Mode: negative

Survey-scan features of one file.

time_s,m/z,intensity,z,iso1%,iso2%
896,145.889,1.2e1,-,-,-
897,242.856,3.6e1,-,-,-
897,178.939,3.4e1,-,-,-
897,485.268,2.8e1,-,-,-
897,136.890,1.8e1,-,-,-
897,125.926,1.5e1,-,-,-
897,202.890,1.1e1,-,-,-
897,181.935,9.1e0,-,-,-
898,325.172,2.8e1,-,-,-
898,293.169,1.6e1,-,-,-
898,216.845,1.4e1,-,-,-
899,256.822,2.2e1,-,-,-
899,925.204,2.0e1,-,-,-
899,126.902,1.8e1,-,-,-
899,101.967,1.5e1,-,-,-
899,136.886,1.3e1,-,-,-
899,169.875,1.2e1,-,-,-
900,176.853,2.4e1,-,-,-
900,306.773,1.6e1,-,-,-
900,316.758,1.3e1,-,-,-
903,260.811,3.0e1,-,-,-
903,158.933,2.9e1,-,-,-
903,245.816,1.5e1,-,-,-
905,144.890,3.5e1,-,-,-
905,234.865,2.4e1,-,-,-
906,112.981,3.5e1,-,-,-
906,216.848,3.0e1,-,-,-
906,239.860,2.0e1,-,-,-
907,199.846,2.6e1,-,-,-
907,222.847,1.8e1,-,-,-
908,190.882,2.4e1,-,-,-
910,174.858,3.2e1,-,-,-
910,241.856,2.1e1,-,-,-
911,144.887,3.4e1,-,-,-
911,322.775,2.1e1,-,-,-
912,926.219,2.1e1,-,-,-
912,261.811,1.9e1,-,-,-
912,243.811,1.6e1,-,-,-
913,126.903,3.6e1,-,-,-
913,259.811,2.7e1,-,-,-
914,476.143,1.5e1,-,-,-
914,805.595,9.2e0,-,-,-
916,321.780,1.3e1,-,-,-
917,714.171,3.0e1,-,-,-
917,576.081,1.1e1,-,-,-
918,160.930,2.5e1,-,-,-
918,244.856,2.3e1,-,-,-
918,102.934,1.9e1,-,-,-
918,805.182,1.5e1,-,-,-
918,575.070,1.3e1,-,-,-
919,178.838,2.4e1,-,-,-
919,199.848,2.3e1,-,-,-
919,144.920,2.2e1,-,-,-
919,256.819,2.0e1,-,-,-
919,136.887,1.8e1,-,-,-
921,325.175,3.3e1,-,-,-
921,293.167,1.8e1,-,-,-
921,188.881,1.7e1,-,-,-
921,1001.245,1.6e1,-,-,-
922,142.889,2.9e1,-,-,-
922,302.772,1.2e1,-,-,-
923,140.895,2.3e1,-,-,-
923,477.147,1.8e1,-,-,-
923,160.927,1.7e1,-,-,-
923,201.855,1.3e1,-,-,-
923,577.058,1.0e1,-,-,-
924,234.813,1.4e1,-,-,-
925,198.893,2.3e1,-,-,-
925,927.208,1.1e1,-,-,-
927,176.847,2.6e1,-,-,-
927,169.869,1.8e1,-,-,-
927,187.882,1.7e1,-,-,-
927,244.860,1.7e1,-,-,-
927,685.164,1.6e1,-,-,-
927,274.781,1.6e1,-,-,-
928,199.845,3.1e1,-,-,-
928,260.805,2.5e1,-,-,-
928,236.864,2.1e1,-,-,-
928,256.813,1.9e1,-,-,-
928,132.919,1.4e1,-,-,-
928,245.811,1.3e1,-,-,-
929,475.142,1.7e1,-,-,-
931,234.859,2.3e1,-,-,-
932,234.865,2.9e1,-,-,-
932,143.895,2.7e1,-,-,-
932,471.154,1.1e1,-,-,-
933,714.169,3.5e1,-,-,-
933,126.902,3.2e1,-,-,-
933,262.813,3.0e1,-,-,-
933,239.861,2.1e1,-,-,-
933,158.933,1.6e1,-,-,-
933,102.931,1.5e1,-,-,-
934,143.891,1.9e1,-,-,-
934,180.935,1.9e1,-,-,-
934,505.142,1.2e1,-,-,-
935,244.852,2.0e1,-,-,-
936,1002.249,1.5e1,-,-,-
936,715.153,1.4e1,-,-,-
936,241.859,1.4e1,-,-,-
936,298.805,1.0e1,-,-,-
936,790.193,9.3e0,-,-,-
937,926.200,2.7e1,-,-,-
938,593.139,1.2e1,-,-,-
938,517.128,8.1e0,-,-,-
939,114.932,2.6e1,-,-,-
939,270.768,1.6e1,-,-,-
941,691.505,2.5e1,-,-,-
941,1213.246,7.2e0,-,-,-
942,140.898,2.3e1,-,-,-
942,244.814,1.0e1,-,-,-
942,311.159,9.1e0,-,-,-
943,262.808,2.2e1,-,-,-
943,136.888,2.0e1,-,-,-
943,222.848,1.6e1,-,-,-
943,258.974,1.0e1,-,-,-
944,274.782,1.7e1,-,-,-
944,182.984,1.7e1,-,-,-
945,357.150,3.2e1,-,-,-
945,477.140,2.4e1,-,-,-
945,637.139,1.9e1,-,-,-
945,322.778,1.8e1,-,-,-
946,613.378,3.1e1,-,-,-
946,102.931,1.5e1,-,-,-
946,182.852,8.5e0,-,-,-
947,174.856,1.7e1,-,-,-
947,685.164,8.1e0,-,-,-
948,270.773,1.9e1,-,-,-
948,805.161,1.3e1,-,-,-
949,198.894,2.6e1,-,-,-
949,176.844,2.0e1,-,-,-
949,167.870,1.8e1,-,-,-
950,198.890,2.7e1,-,-,-
950,220.815,1.1e1,-,-,-
950,145.897,1.1e1,-,-,-
950,861.472,7.1e0,-,-,-
951,485.267,3.1e1,-,-,-
951,118.925,2.2e1,-,-,-
951,360.713,1.6e1,-,-,-
951,236.859,1.4e1,-,-,-
952,125.925,1.4e1,-,-,-
953,926.213,3.2e1,-,-,-
953,637.131,1.7e1,-,-,-
954,321.774,9.1e0,-,-,-
955,1001.241,1.5e1,-,-,-
955,638.132,1.2e1,-,-,-
955,486.267,1.0e1,-,-,-
955,169.984,9.1e0,-,-,-
956,270.768,1.2e1,-,-,-
956,202.858,9.1e0,-,-,-
957,142.885,2.4e1,-,-,-
957,146.895,2.3e1,-,-,-
957,176.844,2.1e1,-,-,-
957,927.216,2.0e1,-,-,-
957,268.770,1.7e1,-,-,-
957,264.810,1.3e1,-,-,-
958,691.515,1.7e1,-,-,-
958,322.776,1.6e1,-,-,-
959,234.816,3.4e1,-,-,-
959,169.872,2.0e1,-,-,-
959,262.808,1.8e1,-,-,-
959,259.811,1.8e1,-,-,-
960,218.820,2.5e1,-,-,-
960,102.929,1.9e1,-,-,-
960,283.774,8.4e0,-,-,-
961,237.861,1.8e1,-,-,-
961,274.781,1.1e1,-,-,-
962,161.888,3.1e1,-,-,-
962,236.814,1.6e1,-,-,-
962,270.774,1.3e1,-,-,-
963,360.726,1.6e1,-,-,-
963,258.966,1.1e1,-,-,-
964,122.968,2.4e1,-,-,-
965,433.319,3.1e1,-,-,-
965,325.172,2.2e1,-,-,-
965,692.523,1.3e1,-,-,-
966,201.853,2.9e1,-,-,-
966,265.140,1.1e1,-,-,-
967,216.844,2.8e1,-,-,-
967,240.864,2.4e1,-,-,-
967,501.120,1.0e1,-,-,-
967,228.846,7.1e0,-,-,-
968,759.603,1.2e1,-,-,-
968,202.851,1.1e1,-,-,-
968,167.868,1.0e1,-,-,-
969,238.862,2.5e1,-,-,-
969,198.860,1.8e1,-,-,-
969,190.881,1.1e1,-,-,-
970,219.820,1.1e1,-,-,-
971,144.920,2.7e1,-,-,-
971,691.513,1.9e1,-,-,-
971,198.891,9.2e0,-,-,-
971,197.851,8.1e0,-,-,-
972,278.783,9.1e0,-,-,-
973,130.990,1.6e1,-,-,-
973,299.774,1.3e1,-,-,-
973,368.962,1.0e1,-,-,-
974,216.843,2.7e1,-,-,-
974,311.158,9.1e0,-,-,-
974,230.979,8.1e0,-,-,-
974,188.879,7.1e0,-,-,-
